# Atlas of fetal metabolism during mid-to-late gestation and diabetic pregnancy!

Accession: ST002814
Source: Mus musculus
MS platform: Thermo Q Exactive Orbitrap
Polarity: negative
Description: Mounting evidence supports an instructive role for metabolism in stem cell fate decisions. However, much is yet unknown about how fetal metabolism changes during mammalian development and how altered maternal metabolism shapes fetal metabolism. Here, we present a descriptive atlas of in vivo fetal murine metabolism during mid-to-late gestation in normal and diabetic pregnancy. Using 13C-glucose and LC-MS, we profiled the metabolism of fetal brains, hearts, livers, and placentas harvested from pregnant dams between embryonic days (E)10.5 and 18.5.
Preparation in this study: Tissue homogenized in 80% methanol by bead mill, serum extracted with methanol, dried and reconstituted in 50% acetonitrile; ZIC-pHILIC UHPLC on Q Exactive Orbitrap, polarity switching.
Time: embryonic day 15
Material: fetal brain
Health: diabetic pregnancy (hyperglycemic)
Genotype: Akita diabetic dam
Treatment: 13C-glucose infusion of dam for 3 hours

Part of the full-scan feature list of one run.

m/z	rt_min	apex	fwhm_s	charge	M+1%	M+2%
290.0609	7.78	7.2e4	21	-	-	-
357.1311	7.78	6.5e4	27	-	-	-
144.0647	7.78	6.5e4	21	-	-	-
99.0432	7.78	5.3e4	21	-	-	-
302.0528	7.78	4.2e4	18	-	-	-
335.0725	7.78	3.5e4	12	-	-	-
359.1658	7.78	3.1e4	12	-	-	-
272.0872	7.78	2.9e4	24	-	-	-
293.0970	7.83	1.9e5	33	1	31	24
96.9776	7.83	1.6e5	18	-	-	-
146.0341	7.83	1.6e5	15	-	-	-
308.0963	7.83	1.5e5	15	-	-	-
475.1425	7.83	1.5e5	18	-	-	-
151.9999	7.83	1.4e5	24	-	-	-
286.0450	7.83	1.2e5	18	-	-	-
204.0493	7.83	1.2e5	18	-	-	-
320.0594	7.83	1.1e5	21	-	-	-
278.0499	7.83	9.0e4	21	-	-	-
684.1768	7.83	6.9e4	12	-	-	-
429.1012	7.83	4.9e4	12	-	-	-
102.0631	7.83	4.8e4	64	-	-	-
200.0543	7.83	4.5e4	15	-	-	-
236.0286	7.83	4.5e4	18	-	-	-
472.1325	7.83	4.0e4	12	-	-	-
145.9025	7.83	3.4e4	15	-	-	-
202.0010	7.83	3.0e4	24	-	-	-
361.0990	7.88	2.0e5	15	-	-	-
150.0573	7.88	1.7e5	18	-	-	-
96.9644	7.88	1.3e5	15	-	-	-
544.1634	7.88	1.2e5	15	-	-	-
315.0785	7.88	1.2e5	24	-	-	-
652.1872	7.88	1.1e5	18	-	-	-
247.0915	7.88	9.8e4	21	-	-	-
214.0130	7.88	9.6e4	21	-	-	-
727.2288	7.88	7.5e4	15	-	-	-
799.2388	7.88	7.4e4	15	-	-	-
96.9421	7.88	7.1e4	21	-	-	-
96.9719	7.88	5.1e4	21	-	-	-
244.0824	7.88	5.1e4	15	-	-	-
337.1258	7.88	4.6e4	24	-	-	-
140.0096	7.88	4.4e4	12	-	-	-
171.0644	7.88	3.9e4	30	-	-	-
308.0604	7.88	3.7e4	24	-	-	-
159.0644	7.88	3.5e4	74	-	-	-
96.9920	7.88	3.0e4	27	-	-	-
84.0436	7.88	2.6e4	15	-	-	-
659.2264	7.93	2.1e5	18	1	46	25
173.9773	7.93	1.8e5	21	-	-	-
476.1611	7.93	1.7e5	21	1	38	-
548.1864	7.93	1.4e5	18	-	-	-
98.9719	7.93	1.4e5	21	-	-	-
226.0466	7.93	1.2e5	21	-	-	-
695.2391	7.93	1.2e5	18	-	-	-
154.0252	7.93	1.0e5	24	-	-	-
294.0490	7.93	9.6e4	18	-	-	-
182.9355	7.93	9.5e4	61	-	-	-
512.1736	7.93	9.1e4	18	-	-	-
245.0545	7.93	8.7e4	21	-	-	-
258.0365	7.93	8.0e4	15	-	-	-
351.0911	7.93	7.9e4	24	-	-	-
242.0777	7.93	7.8e4	24	-	-	-
842.2914	7.93	7.7e4	15	1	47	-
180.9501	7.93	7.6e4	27	-	-	-
250.0912	7.93	6.6e4	18	-	-	-
287.0991	7.93	5.8e4	15	-	-	-
209.0676	7.93	5.1e4	21	-	-	-
167.0329	7.93	4.7e4	21	-	-	-
349.1174	7.93	4.6e4	24	-	-	-
171.1008	7.93	4.0e4	86	-	-	-
218.0334	7.93	3.8e4	12	-	-	-
128.0177	7.93	3.7e4	18	-	-	-
243.0730	7.93	3.6e4	12	-	-	-
72.0073	7.93	2.8e4	24	-	-	-
96.9576	7.98	2.0e5	18	-	-	-
343.0884	7.98	1.2e5	21	-	-	-
135.0381	7.98	1.0e5	12	-	-	-
132.0222	7.98	1.0e5	12	-	-	-
146.0526	7.98	9.2e4	21	-	-	-
96.9703	7.98	8.7e4	24	-	-	-
146.0692	7.98	7.9e4	12	-	-	-
146.0575	7.98	6.9e4	30	-	-	-
423.0266	7.98	6.6e4	21	-	-	-
96.9757	7.98	6.0e4	73	-	-	-
267.0705	7.98	5.7e4	30	-	-	-
186.0236	7.98	4.7e4	21	-	-	-
266.0391	7.98	4.6e4	27	-	-	-
389.0933	7.98	2.8e4	15	-	-	-
304.1128	7.98	2.6e4	18	-	-	-
244.0956	8.03	1.2e5	30	-	-	-
645.2104	8.03	5.9e4	15	-	-	-
357.1519	8.03	5.8e4	18	-	-	-
324.0549	8.03	4.4e4	21	-	-	-
177.0386	8.03	3.8e4	27	-	-	-
184.9317	8.03	3.0e4	42	-	-	-
174.0076	8.08	2.1e5	24	-	-	-
357.1041	8.08	2.1e5	18	-	-	-
132.0114	8.08	2.1e5	18	-	-	-
174.0262	8.08	1.8e5	21	-	-	-
146.0271	8.08	1.8e5	33	-	-	-
132.0229	8.08	1.3e5	21	-	-	-
343.1247	8.08	1.1e5	18	-	-	-
142.0489	8.08	7.9e4	33	-	-	-
133.0253	8.08	7.8e4	18	-	-	-
272.0520	8.08	7.4e4	21	-	-	-
462.1457	8.08	4.9e4	18	-	-	-
144.0103	8.08	3.9e4	30	-	-	-
213.0147	8.08	3.2e4	18	-	-	-
174.0201	8.13	1.7e5	24	-	-	-
196.0203	8.13	1.0e5	18	-	-	-
301.0629	8.13	8.6e4	19	-	-	-
382.0973	8.13	6.4e4	15	-	-	-
397.1266	8.13	5.9e4	22	-	-	-
532.1506	8.13	5.5e4	12	-	-	-
490.1400	8.13	4.8e4	24	-	-	-
374.0830	8.13	4.7e4	24	-	-	-
392.0934	8.13	4.0e4	24	-	-	-
296.0801	8.13	3.4e4	18	-	-	-
241.2154	8.13	2.8e4	40	-	-	-
448.1305	8.13	2.7e4	12	-	-	-
174.0540	8.18	2.0e5	24	-	-	-
132.0123	8.18	1.4e5	19	-	-	-
329.0578	8.18	1.2e5	15	-	-	-
132.0325	8.18	1.2e5	24	-	-	-
247.0373	8.18	7.5e4	24	-	-	-
182.9695	8.18	6.8e4	87	-	-	-
283.0960	8.18	6.3e4	22	-	-	-
243.0967	8.18	5.7e4	15	-	-	-
132.0388	8.18	5.3e4	15	-	-	-
190.9884	8.18	4.0e4	67	-	-	-
318.0570	8.18	3.7e4	15	-	-	-
132.0362	8.18	3.6e4	15	-	-	-
268.0841	8.18	3.5e4	12	-	-	-
269.0871	8.18	2.8e4	12	-	-	-
128.0697	8.18	2.6e4	46	-	-	-
156.1008	8.18	2.2e4	53	-	-	-
157.0595	8.18	2.1e4	31	-	-	-
131.0693	8.18	1.8e4	46	-	-	-
154.0101	8.23	1.3e5	22	-	-	-
287.0479	8.23	1.0e5	15	-	-	-
159.0277	8.23	1.0e5	18	-	-	-
620.1326	8.23	9.1e4	15	-	-	-
354.0697	8.23	9.1e4	15	-	-	-
662.1431	8.23	5.8e4	12	-	-	-
670.1613	8.23	3.9e4	12	-	-	-
343.1154	8.23	3.1e4	12	-	-	-
182.9791	8.23	2.5e4	47	-	-	-
129.0007	8.23	2.0e4	25	-	-	-
274.1026	8.29	1.9e5	19	1	11	-
162.0386	8.29	1.4e5	22	-	-	-
162.0210	8.29	1.0e5	19	-	-	-
558.0598	8.29	9.9e4	19	-	-	-
659.1088	8.29	6.3e4	12	-	-	-
549.0963	8.29	5.9e4	19	-	-	-
260.0214	8.29	5.5e4	28	-	-	-
248.9818	8.29	4.7e4	15	-	-	-
144.0281	8.29	3.4e4	22	-	-	-
281.2466	8.29	2.2e4	53	-	-	-
343.0173	8.34	2.2e5	15	-	-	-
130.0207	8.34	1.7e5	40	1	16	-
224.0213	8.34	8.8e4	22	-	-	-
409.0400	8.34	8.7e4	15	-	-	-
206.0108	8.34	8.5e4	22	-	-	-
366.0405	8.34	8.2e4	15	-	-	-
427.0503	8.34	8.1e4	19	-	-	-
341.1063	8.34	7.7e4	34	-	-	-
192.9861	8.34	7.3e4	15	-	-	-
83.0120	8.34	5.8e4	31	-	-	-
355.0494	8.34	5.4e4	19	-	-	-
149.0320	8.34	4.3e4	34	-	-	-
194.0105	8.34	4.2e4	15	-	-	-
129.0331	8.34	3.5e4	28	-	-	-
208.0444	8.34	3.1e4	22	-	-	-
346.0279	8.34	3.0e4	12	-	-	-
129.0123	8.34	2.5e4	15	-	-	-
152.9785	8.34	2.3e4	15	-	-	-
86.0229	8.34	2.3e4	50	-	-	-
391.0296	8.34	2.2e4	19	-	-	-
317.1093	8.34	2.0e4	31	-	-	-
112.0102	8.34	2.0e4	19	-	-	-
144.0645	8.34	1.9e4	40	-	-	-
229.0810	8.39	9.6e4	22	-	-	-
203.0652	8.39	9.4e4	22	-	-	-
393.0918	8.39	8.0e4	16	-	-	-
495.0381	8.39	7.6e4	16	-	-	-
302.9941	8.39	7.6e4	22	-	-	-
337.0388	8.39	6.4e4	22	-	-	-
698.1311	8.39	5.4e4	12	-	-	-
313.0018	8.39	5.0e4	28	-	-	-
385.0605	8.39	3.9e4	31	-	-	-
130.9966	8.39	3.7e4	31	-	-	-
789.1348	8.39	3.3e4	12	-	-	-
248.0393	8.39	2.6e4	31	-	-	-
74.9920	8.39	2.5e4	59	-	-	-
261.1477	8.39	2.0e4	40	-	-	-
372.9681	8.39	1.8e4	12	-	-	-
515.0514	8.44	1.3e5	16	-	-	-
119.0236	8.44	1.1e5	13	-	-	-
533.0619	8.44	1.0e5	16	-	-	-
362.0291	8.44	1.0e5	19	-	-	-
443.0433	8.44	8.8e4	13	-	-	-
